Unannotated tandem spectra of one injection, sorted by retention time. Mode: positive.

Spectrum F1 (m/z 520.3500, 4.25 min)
(95.0896 2) (137.0734 43) (138.0791 2) (147.0512 2) (248.1107 2) (249.0907 2) (290.1175 3) (308.1294 10) (309.1385 4) (378.2815 4) (406.2712 5) (407.7924 2) (503.3407 1) (520.3528 100)

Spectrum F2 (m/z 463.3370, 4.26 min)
(81.0752 38) (91.0602 59) (93.0737 56) (95.0904 57) (105.0753 72) (107.0911 26) (119.0911 50) (129.0735 48) (131.0906 42) (133.1032 41) (141.0725 23) (143.0908 56) (145.1073 100) (155.0917 29) (157.1046 42) (159.1236 42) (169.1044 39) (171.1222 41) (173.1411 27) (181.1100 26) (183.1223 68) (185.1366 47) (196.1277 31) (197.1387 43) (209.1364 40) (211.1594 23) (221.1434 24) (225.1710 26)

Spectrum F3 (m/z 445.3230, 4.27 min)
(91.0584 96) (93.0748 82) (95.0905 59) (105.0734 100) (107.0907 63) (117.0751 54) (119.0925 58) (129.0778 28) (131.0890 97) (133.1087 62) (143.0903 68) (145.1092 82) (147.1207 28) (155.0957 33) (157.1066 62) (159.1213 52) (167.0927 30) (169.1052 36) (173.1418 42) (181.1052 52) (183.1257 59) (185.1389 47) (195.1223 60) (197.1376 46) (199.1581 45) (207.1279 34) (209.1437 47) (223.1568 36)

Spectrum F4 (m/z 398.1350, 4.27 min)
(138.0035 3) (140.9745 4) (141.9801 5) (157.1063 3) (167.9654 5) (169.9804 12) (179.9895 6) (180.9974 3) (208.9907 19) (209.9967 18) (210.9833 8) (211.0070 16) (211.9905 3) (212.0114 5) (223.0083 53) (224.0100 5) (225.0041 6) (237.0258 15) (251.0364 21) (252.0255 5) (253.0337 3) (259.0961 4) (293.0859 100) (294.0855 14) (295.0784 5) (306.1188 7) (311.0953 13)

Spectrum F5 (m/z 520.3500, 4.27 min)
(137.0738 37) (138.0786 3) (152.0383 1) (248.1108 3) (249.1038 1) (266.1268 3) (290.1186 6) (308.1329 11) (309.1345 1) (378.2759 5) (406.2729 2) (407.2696 2) (520.3514 100)

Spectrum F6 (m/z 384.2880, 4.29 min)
(72.0851 3) (77.0430 5) (79.0568 4) (81.0705 19) (84.0478 100) (93.0722 10) (95.0891 12) (102.0592 48) (105.0745 5) (107.0548 6) (107.0906 15) (109.1057 12) (117.0787 5) (119.0891 5) (121.0699 5) (130.0557 66) (131.0544 4) (134.1023 5) (137.1059 4) (148.0671 26) (149.0248 5) (155.0931 7) (169.1087 6) (229.8729 8) (254.2966 3) (287.8688 7) (289.8466 17) (365.1195 5)

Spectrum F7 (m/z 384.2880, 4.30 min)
(81.0753 13) (84.0497 100) (93.0722 6) (97.1047 8) (102.0592 28) (105.0772 7) (117.0765 4) (120.0887 5) (121.0384 3) (121.1091 4) (129.0647 3) (129.0788 5) (130.0555 21) (135.1232 8) (137.1338 3) (148.0663 25) (165.0701 4) (166.0766 4) (196.2081 6) (224.0260 4) (278.2575 3) (287.8513 7) (287.8742 7)

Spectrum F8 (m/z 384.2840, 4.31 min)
(79.0568 6) (81.0703 10) (83.0904 8) (84.0484 100) (91.0604 26) (93.0765 5) (102.0566 34) (117.0721 7) (119.0942 7) (121.1028 7) (130.0539 48) (132.0512 5) (146.1094 10) (148.0965 5) (152.0776 8) (153.0758 5) (160.0852 5) (169.1045 10) (171.0838 5) (189.0939 11) (195.1221 12) (207.1262 8) (287.8578 9) (287.8720 7) (289.8419 14) (305.8662 8) (322.1576 7) (342.3196 5)

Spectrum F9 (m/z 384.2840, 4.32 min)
(67.0582 8) (79.0621 7) (81.0732 13) (83.0903 14) (84.0487 100) (84.9804 5) (85.0340 5) (91.0612 7) (95.0538 5) (95.0841 6) (102.0606 46) (107.0899 8) (108.0912 5) (121.1060 10) (130.0555 28) (139.1163 8) (148.0643 23) (158.0731 5) (159.8763 7) (178.0853 7) (186.1127 5) (220.0997 8) (221.1375 8) (260.0296 6) (269.8479 13) (287.8563 23) (289.8481 30) (305.8765 8)

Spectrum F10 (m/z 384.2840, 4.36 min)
(79.0554 5) (83.0931 4) (84.0492 100) (91.0584 4) (92.0540 6) (95.0902 11) (97.1044 6) (102.0590 42) (109.1062 10) (119.0918 5) (121.1053 6) (130.0555 56) (135.1207 4) (144.0820 4) (146.0758 5) (147.0402 5) (148.0660 17) (148.0759 4) (153.1305 5) (169.1073 7) (170.0796 4) (199.1151 3) (268.8561 5) (287.8614 7) (289.8494 4) (303.2282 4) (322.1367 4) (329.0070 4)

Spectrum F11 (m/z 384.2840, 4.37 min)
(67.0583 4) (79.0584 8) (83.0899 11) (84.0488 100) (93.0771 4) (95.0895 4) (102.0594 47) (103.0638 5) (105.0750 5) (107.0923 9) (128.0707 4) (129.0774 5) (130.0526 50) (135.1272 6) (148.0658 15) (159.0991 3) (166.1025 7) (170.0901 4) (178.1640 3) (179.0957 4) (187.0329 6) (231.8603 6) (242.8970 6) (276.9138 5) (285.1709 6) (288.8701 6) (289.8443 7) (290.8468 5)

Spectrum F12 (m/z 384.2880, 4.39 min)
(69.0706 5) (79.0567 8) (84.0484 100) (85.0518 5) (86.0969 16) (91.0577 6) (94.0716 6) (97.0693 14) (102.0584 44) (107.0900 8) (109.1035 11) (111.1255 11) (115.0584 6) (116.0603 14) (119.0856 7) (121.1074 9) (130.0557 46) (148.0628 8) (149.1351 11) (165.0749 6) (169.0649 7) (169.0815 5) (195.0826 6) (221.1362 6) (241.1606 6) (258.8858 9) (287.8606 23) (289.8484 5)

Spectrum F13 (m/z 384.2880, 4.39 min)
(81.0425 6) (83.0859 9) (83.0927 5) (84.0480 100) (85.0330 8) (86.1000 9) (91.0594 12) (93.0742 12) (97.1061 6) (102.0600 23) (103.0559 6) (111.1222 5) (117.0732 12) (129.0709 6) (130.0546 41) (144.0909 6) (145.0746 6) (148.0654 28) (155.0892 11) (157.1064 5) (169.0891 8) (186.1055 5) (220.2210 7) (233.1374 8) (241.1598 5) (270.8562 7) (289.8503 13) (292.2727 9)

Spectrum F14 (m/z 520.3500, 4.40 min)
(137.0737 30) (138.0749 2) (194.0507 1) (248.1097 1) (266.1182 2) (290.1205 3) (308.1295 8) (309.1354 2) (378.2704 5) (406.2644 7) (407.2637 2) (423.2897 1) (502.3487 1) (520.3480 100)

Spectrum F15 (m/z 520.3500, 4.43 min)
(132.0874 2) (137.0744 54) (138.0781 2) (167.0889 3) (248.1091 3) (253.1352 2) (266.1204 2) (267.1130 2) (290.1184 14) (308.1285 6) (378.2758 6) (379.2678 4) (405.2579 2) (406.2684 9) (484.3199 2) (520.3499 100)

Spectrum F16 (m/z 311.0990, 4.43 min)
(105.0696 3) (124.0152 4) (140.9751 4) (167.0630 4) (169.9806 5) (192.8786 5) (208.9828 4) (209.8813 100) (209.9992 4) (210.8827 17) (211.0085 3) (211.8819 13) (212.8810 3) (223.0061 4) (227.8944 30) (228.8967 15) (229.8892 5) (251.0320 8) (251.9164 4)

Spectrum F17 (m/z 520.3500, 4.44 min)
(128.0640 3) (137.0738 71) (138.0816 3) (194.0461 3) (248.1138 4) (290.1228 6) (308.1286 11) (309.1383 3) (320.3992 3) (376.3075 3) (378.2845 3) (389.2549 7) (406.2688 7) (407.2768 3) (459.3281 3) (502.3229 3) (520.3511 100)

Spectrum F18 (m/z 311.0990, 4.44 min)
(182.0020 4) (192.8745 6) (209.8799 100) (209.9992 5) (210.8835 33) (211.8802 18) (223.0065 5) (227.8897 18) (228.8919 6) (247.9031 3) (293.0899 4)

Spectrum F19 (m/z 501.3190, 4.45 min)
(133.1061 8) (271.0464 10) (272.0371 7) (273.0419 11) (298.9368 7) (312.9544 6) (316.9656 4) (328.9852 5) (329.0318 6) (331.0355 5) (357.0185 12) (357.0488 6) (358.0110 6) (359.0233 6) (370.0337 5) (372.0392 22) (373.0204 100) (374.0008 4) (374.0322 20) (375.0170 73) (386.0400 6) (396.0345 21) (398.0529 27) (400.0494 14) (430.0534 6) (432.0502 9) (442.0389 5) (501.3208 78)

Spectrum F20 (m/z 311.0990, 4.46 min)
(169.9746 4) (192.8813 7) (208.9976 3) (209.8817 100) (210.0003 3) (210.8830 31) (211.8800 13) (212.8835 5) (217.9940 3) (223.0132 7) (227.8954 20) (228.8923 10) (229.8872 4) (250.9124 4)

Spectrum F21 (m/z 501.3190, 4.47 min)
(105.0733 8) (188.9449 10) (210.9924 22) (243.9259 13) (246.0833 11) (271.0388 21) (273.0372 10) (278.9980 10) (293.9190 8) (312.9607 17) (315.9733 9) (316.3000 9) (328.9625 10) (332.9627 10) (344.9789 18) (357.0259 11) (372.0419 9) (373.0217 100) (374.0258 20) (375.0141 46) (376.0136 11) (384.0351 11) (385.0392 11) (386.0412 11) (396.0418 12) (398.0454 33) (400.0389 14) (501.3172 95)

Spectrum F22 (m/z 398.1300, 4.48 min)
(98.0104 4) (139.9670 4) (140.9751 4) (141.9845 5) (167.9624 8) (168.9693 3) (169.9779 12) (179.9863 4) (180.9949 7) (182.0042 5) (208.9894 20) (209.9986 33) (211.0050 17) (212.0018 4) (223.0072 41) (224.0082 4) (225.0085 3) (237.0231 12) (251.0387 12) (276.0625 3) (293.0871 100) (294.0917 10) (295.0833 7) (306.1176 3) (311.0985 5)

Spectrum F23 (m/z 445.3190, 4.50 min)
(79.0578 26) (91.0584 98) (93.0744 63) (95.0889 60) (105.0736 72) (107.0895 26) (109.0704 22) (117.0743 59) (119.0905 59) (121.1072 22) (129.0764 26) (131.0911 55) (133.1048 47) (141.0736 22) (143.0901 63) (145.1059 100) (155.0920 27) (157.1020 33) (169.1042 31) (171.1236 24) (181.1066 29) (183.1230 44) (185.1391 23) (195.1246 57) (197.1407 51) (209.1405 38) (223.1590 29) (235.1556 36)

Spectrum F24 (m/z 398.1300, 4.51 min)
(141.0160 4) (141.9822 6) (167.9635 6) (168.9711 4) (169.9799 10) (179.9864 5) (180.9957 6) (195.0130 5) (208.9908 32) (209.9985 43) (211.0029 22) (211.9932 6) (223.0074 47) (224.0099 3) (225.0077 4) (237.0217 11) (238.0286 3) (251.0386 14) (252.0425 4) (293.0858 100) (294.0899 20) (295.0837 11) (306.1219 6) (311.0970 6) (334.1103 3)

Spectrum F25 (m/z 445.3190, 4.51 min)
(79.0570 44) (81.0757 43) (91.0589 74) (93.0741 71) (95.0893 60) (105.0747 100) (107.0899 50) (117.0734 47) (119.0925 94) (121.1054 36) (129.0712 41) (131.0901 70) (133.1066 67) (141.0764 34) (143.0919 60) (145.1056 76) (147.1212 44) (157.1078 51) (159.1249 46) (169.1076 41) (183.1199 53) (185.1379 31) (193.1091 31) (195.1239 34) (197.1379 41) (211.1540 34) (223.1554 54) (235.1563 32)

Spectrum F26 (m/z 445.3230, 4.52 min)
(79.0577 25) (91.0583 54) (93.0743 50) (95.0889 41) (105.0734 100) (107.0903 49) (119.0901 37) (129.0758 24) (131.0916 48) (133.1064 36) (143.0910 57) (145.1062 75) (155.0921 36) (157.1071 51) (169.1056 31) (171.1225 57) (181.1030 36) (183.1238 43) (185.1370 34) (193.1067 29) (195.1249 32) (197.1398 35) (199.1553 25) (207.1254 24) (209.1405 27) (219.1222 28) (223.1542 45) (235.1524 24)

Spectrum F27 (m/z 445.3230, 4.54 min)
(79.0578 33) (91.0573 75) (93.0754 79) (105.0736 89) (107.0899 44) (117.0754 44) (119.0911 43) (129.0763 39) (131.0904 91) (133.1061 38) (143.0913 50) (145.1070 100) (155.0908 38) (157.1073 54) (159.1228 32) (167.0891 35) (169.1079 75) (171.1242 51) (181.1051 29) (183.1211 48) (185.1397 34) (195.1239 35) (197.1375 50) (209.1397 59) (211.1554 43) (221.1394 40) (223.1554 36) (235.1574 29)

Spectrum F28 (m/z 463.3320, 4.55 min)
(81.0746 21) (91.0586 55) (93.0747 45) (95.0907 37) (105.0738 60) (107.0892 30) (117.0761 21) (119.0901 27) (121.1053 28) (128.0680 30) (129.0739 24) (131.0903 45) (133.1063 32) (142.0837 23) (143.0911 41) (145.1080 100) (155.0887 29) (157.1100 34) (171.1247 23) (181.1079 28) (183.1233 57) (185.1399 25) (195.1248 32) (197.1388 49) (209.1394 20) (211.1542 27) (223.1545 21) (347.8306 31)

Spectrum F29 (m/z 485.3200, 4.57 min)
(83.0874 17) (84.0488 100) (85.0351 12) (85.0506 12) (86.1055 24) (95.0901 24) (100.0788 11) (101.9731 7) (102.0591 100) (107.0927 23) (111.0653 10) (119.0474 8) (125.0961 9) (132.0474 13) (135.1247 23) (147.0712 7) (153.1056 8) (197.1410 27) (198.0551 21) (212.2408 19) (236.1307 8) (254.2119 9) (268.2477 7) (295.1932 10) (347.7742 8) (427.8109 12) (428.7926 7) (485.3157 10)

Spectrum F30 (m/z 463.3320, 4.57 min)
(79.0604 49) (91.0588 61) (93.0747 60) (95.0893 51) (105.0743 92) (107.0904 39) (109.1053 25) (119.0909 55) (129.0750 35) (131.0902 52) (133.1070 44) (143.0931 49) (145.1065 100) (147.1220 53) (155.0910 29) (157.1080 32) (159.1231 49) (169.1053 25) (171.1221 40) (181.1051 24) (183.1220 53) (185.1380 39) (195.1214 47) (197.1358 27) (199.1551 24) (211.1569 26) (213.1700 27) (223.1587 37)

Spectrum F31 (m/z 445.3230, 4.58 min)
(91.0581 59) (93.0743 60) (95.0884 23) (105.0743 100) (107.0904 36) (117.0759 37) (119.0918 48) (128.0677 34) (131.0901 73) (133.1070 44) (141.0750 34) (142.0826 27) (143.0901 64) (145.1086 82) (147.1235 34) (155.0921 59) (157.1048 37) (159.1212 28) (169.1033 64) (171.1261 43) (181.1068 28) (183.1242 47) (185.1387 37) (195.1260 24) (197.1381 27) (199.1576 29) (221.1434 27) (347.8237 28)

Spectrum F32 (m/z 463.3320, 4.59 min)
(91.0573 58) (93.0737 70) (95.0909 68) (105.0755 78) (107.0922 46) (113.0642 28) (119.0898 66) (121.1060 24) (129.0752 25) (131.0912 100) (133.1079 73) (143.0906 66) (145.1072 92) (147.1237 26) (155.0903 41) (157.1048 56) (159.1196 56) (171.1241 62) (183.1230 84) (185.1387 65) (187.1556 28) (195.1237 27) (197.1379 35) (199.1569 34) (207.1224 25) (209.1408 32) (213.1674 25) (221.1414 31)

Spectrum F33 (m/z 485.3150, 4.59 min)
(79.0538 4) (81.0721 5) (84.0507 74) (84.0939 4) (85.0304 7) (86.0983 8) (97.1077 5) (102.0587 100) (103.0568 4) (132.1039 5) (132.1130 5) (139.1184 5) (145.1023 5) (170.0260 5) (175.0747 7) (191.1859 4) (197.1336 6) (209.1965 5) (222.1268 9) (226.2236 8) (246.2280 4) (267.0746 4) (279.0046 4) (371.2493 8) (390.0724 4) (427.8054 6) (442.3189 5) (485.3215 11)

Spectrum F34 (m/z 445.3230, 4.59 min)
(81.0761 30) (91.0582 67) (93.0740 27) (95.0873 50) (105.0736 100) (107.0891 35) (117.0739 27) (119.0898 46) (129.0756 40) (131.0903 67) (133.1048 47) (141.0756 22) (143.0909 52) (145.1074 76) (155.0947 27) (157.1068 28) (159.1216 37) (169.1071 41) (171.1242 38) (181.1076 36) (183.1210 55) (185.1421 24) (195.1268 35) (197.1404 36) (207.1205 48) (209.1392 35) (247.1561 20) (445.3278 24)

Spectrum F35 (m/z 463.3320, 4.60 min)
(79.0593 21) (91.0577 34) (93.0738 57) (95.0878 25) (105.0744 55) (107.0900 30) (117.0735 17) (119.0910 48) (121.1058 27) (129.0759 26) (131.0915 36) (133.1071 36) (143.0912 43) (145.1060 100) (147.1220 17) (155.0910 21) (157.1082 31) (159.1223 36) (169.1064 23) (170.1121 21) (171.1253 54) (173.1371 24) (183.1226 58) (185.1426 44) (195.1236 34) (197.1413 37) (199.1523 18) (211.1537 27)

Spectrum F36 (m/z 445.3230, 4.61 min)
(79.0587 51) (91.0598 77) (93.0743 75) (95.0896 42) (105.0734 100) (107.0905 56) (117.0743 63) (119.0899 65) (121.1049 44) (129.0740 44) (131.0914 59) (133.1050 57) (142.0825 45) (143.0906 54) (145.1078 69) (155.0910 42) (157.1082 42) (169.1086 35) (181.1074 73) (183.1225 63) (185.1384 33) (193.1058 50) (195.1243 40) (197.1341 39) (207.1290 42) (209.1414 36) (223.1557 31) (445.3207 34)

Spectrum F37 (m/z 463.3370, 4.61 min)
(91.0587 86) (93.0760 45) (95.0917 41) (105.0743 100) (119.0896 53) (121.1037 29) (129.0747 34) (131.0909 58) (133.1056 68) (135.1199 33) (143.0910 77) (145.1062 98) (147.1229 52) (155.0936 39) (157.1054 44) (159.1211 50) (167.0909 28) (169.1064 48) (171.1261 45) (181.1050 31) (183.1247 58) (185.1398 65) (195.1225 29) (196.1329 29) (197.1399 32) (199.1537 33) (223.1572 27) (237.1778 28)

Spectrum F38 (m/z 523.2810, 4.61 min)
(79.0545 5) (109.0315 4) (109.0699 4) (117.0763 5) (119.0894 4) (130.0736 5) (145.0032 4) (195.1167 3) (209.1165 6) (213.0438 3) (279.2354 4) (280.8314 5) (285.1534 5) (296.1032 4) (325.2182 7) (375.0258 4) (376.1071 6) (378.0807 7) (392.1067 3) (394.1073 4) (420.3056 5) (425.8125 3) (427.8002 3) (429.7893 5) (451.7517 3) (459.3429 4) (485.3044 8) (523.2821 100)

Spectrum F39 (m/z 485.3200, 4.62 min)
(84.0493 41) (86.0918 5) (86.1015 19) (88.0246 4) (96.0898 4) (97.1087 8) (102.0606 100) (121.1072 9) (132.1106 5) (135.1233 9) (147.0816 5) (155.0565 4) (173.1324 5) (209.1934 11) (209.8807 12) (221.1244 4) (227.2248 4) (283.0306 13) (290.9502 6) (302.2103 5) (305.1488 11) (306.0988 12) (311.3167 4) (341.7867 5) (347.8380 4) (398.9553 6) (428.1550 7) (451.4558 5)

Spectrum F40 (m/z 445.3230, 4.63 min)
(91.0594 56) (93.0746 53) (95.0892 30) (105.0739 100) (107.0907 43) (109.1047 22) (117.0735 52) (119.0896 72) (131.0894 66) (132.0957 23) (133.1062 53) (141.0770 22) (143.0904 76) (145.1077 87) (147.1198 30) (155.0898 29) (157.1062 52) (159.1220 43) (169.1082 42) (171.1222 29) (173.1385 24) (181.1065 30) (183.1226 56) (185.1411 37) (195.1259 62) (197.1385 25) (211.1527 42) (221.1400 32)

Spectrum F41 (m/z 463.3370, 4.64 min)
(81.0750 27) (91.0580 56) (93.0739 51) (95.0920 39) (105.0738 100) (107.0906 61) (117.0753 32) (119.0902 68) (131.0903 45) (133.1090 60) (143.0901 42) (145.1064 77) (147.1214 27) (155.0910 38) (156.0983 26) (157.1080 47) (159.1229 48) (169.1062 44) (171.1227 44) (183.1213 87) (185.1389 53) (193.1099 26) (197.1394 42) (199.1542 25) (209.1386 29) (211.1552 35) (223.1531 27) (225.1722 27)

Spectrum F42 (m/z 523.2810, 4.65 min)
(86.0995 4) (97.1014 8) (105.0735 1) (106.0836 2) (138.0787 1) (144.0939 4) (157.1033 2) (161.0197 3) (172.1176 3) (202.1073 3) (214.1326 2) (230.2644 2) (235.0019 2) (270.1414 2) (276.0674 2) (280.8905 2) (281.8624 1) (291.0148 2) (315.1631 2) (316.1889 2) (376.1175 12) (379.0904 1) (405.1860 1) (423.3139 2) (427.7904 3) (429.0073 2) (504.3824 2) (523.2847 100)

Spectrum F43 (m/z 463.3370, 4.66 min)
(91.0586 90) (93.0745 100) (95.0914 58) (105.0754 80) (107.0885 56) (117.0736 30) (119.0913 64) (121.1077 32) (129.0745 35) (131.0905 91) (133.1072 79) (143.0900 81) (145.1076 95) (155.0916 32) (156.0971 33) (157.1072 61) (159.1225 79) (169.1050 30) (171.1236 84) (183.1231 93) (185.1388 67) (195.1249 47) (197.1396 79) (209.1371 66) (211.1577 38) (222.1412 33) (237.1723 33) (247.1566 29)

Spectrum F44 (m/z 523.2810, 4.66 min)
(86.0364 3) (86.0999 4) (95.0934 3) (120.0176 3) (126.0627 4) (155.0882 6) (161.1350 3) (181.1111 9) (183.1250 6) (199.1577 4) (209.1189 7) (228.0199 4) (237.1869 3) (237.9512 5) (249.1850 7) (256.2680 4) (300.2426 9) (310.1121 6) (358.1293 3) (359.1886 5) (366.8571 3) (375.1835 6) (376.1859 3) (400.2982 3) (439.2410 10) (442.3427 4) (485.3340 5) (523.2833 100)

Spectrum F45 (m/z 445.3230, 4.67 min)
(91.0583 99) (93.0743 65) (95.0889 36) (105.0736 100) (107.0881 57) (117.0743 40) (119.0911 99) (121.1058 38) (129.0756 39) (131.0910 60) (133.1056 54) (143.0903 73) (145.1060 79) (155.0907 64) (157.1061 66) (159.1234 39) (169.1111 49) (171.1233 35) (173.1354 29) (179.0876 31) (181.1066 30) (183.1242 43) (185.1422 42) (195.1222 50) (197.1397 31) (221.1363 46) (223.1556 36) (347.8293 30)

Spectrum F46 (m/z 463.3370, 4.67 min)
(79.0575 27) (81.0734 44) (91.0581 56) (93.0750 46) (95.0891 67) (105.0747 99) (107.0914 100) (117.0668 46) (117.0767 35) (119.0916 46) (128.0668 44) (129.0756 47) (131.0890 78) (133.1060 40) (143.0900 70) (145.1064 92) (147.1223 31) (155.0896 29) (157.1072 42) (158.1035 29) (159.1212 84) (165.0735 27) (169.1098 46) (171.1240 44) (183.1229 72) (185.1397 54) (195.1209 30) (197.1395 63)

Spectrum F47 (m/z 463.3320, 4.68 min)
(79.0585 31) (81.0742 22) (91.0581 51) (93.0749 68) (95.0897 34) (105.0739 56) (107.0914 44) (119.0906 45) (129.0738 22) (131.0898 25) (133.1082 43) (135.1210 19) (143.0920 70) (145.1054 100) (147.1234 29) (155.0928 33) (157.1064 53) (159.1194 35) (169.1072 33) (171.1252 27) (173.1385 25) (183.1234 81) (185.1433 36) (195.1239 41) (197.1396 31) (199.1549 25) (211.1573 19) (225.1728 23)

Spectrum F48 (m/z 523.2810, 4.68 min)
(80.0501 14) (102.0602 9) (125.0652 5) (136.1164 11) (145.1041 15) (154.1291 10) (155.0806 7) (168.1350 6) (169.0139 5) (181.1669 6) (189.0937 6) (212.2092 5) (219.1924 4) (232.0953 6) (241.0921 7) (250.9719 5) (260.0359 7) (272.1678 6) (273.1630 5) (276.1127 6) (288.2939 5) (317.1148 4) (407.8040 17) (420.2797 4) (425.8194 5) (443.3244 4) (460.2802 4) (523.2849 100)

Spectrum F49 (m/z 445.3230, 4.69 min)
(79.0594 38) (91.0590 67) (93.0737 94) (95.0899 42) (105.0741 80) (107.0892 69) (119.0895 55) (121.1044 34) (128.0655 35) (129.0752 41) (131.0909 88) (133.1041 44) (143.0898 97) (144.0963 37) (145.1067 100) (155.0919 45) (157.1083 51) (159.1214 38) (167.0935 40) (169.1098 44) (181.1081 53) (183.1245 55) (185.1392 56) (195.1232 42) (197.1400 70) (209.1391 32) (221.1414 32) (223.1517 36)

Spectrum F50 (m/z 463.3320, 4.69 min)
(77.0429 25) (79.0593 29) (91.0583 51) (93.0757 37) (95.0900 51) (105.0756 78) (107.0897 50) (113.0642 23) (117.0738 47) (119.0908 57) (121.0690 36) (131.0912 36) (133.1048 41) (143.0911 40) (145.1056 100) (155.0907 31) (157.1066 30) (159.1231 25) (169.1066 39) (171.1229 46) (181.1056 24) (183.1241 38) (185.1385 41) (197.1370 31) (199.1547 28) (209.1393 33) (211.1525 29) (223.1560 49)

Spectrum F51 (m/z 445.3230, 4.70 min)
(91.0585 55) (93.0742 81) (95.0895 31) (105.0749 95) (107.0879 50) (117.0771 35) (119.0928 50) (129.0717 31) (131.0916 54) (143.0912 58) (144.0937 23) (145.1079 100) (147.1210 34) (155.0868 40) (157.1066 46) (169.1056 46) (171.1233 57) (179.0939 22) (183.1210 74) (184.1266 24) (185.1423 31) (193.1084 26) (195.1209 32) (197.1403 37) (211.1528 29) (221.1392 22) (223.1575 29) (289.2047 25)
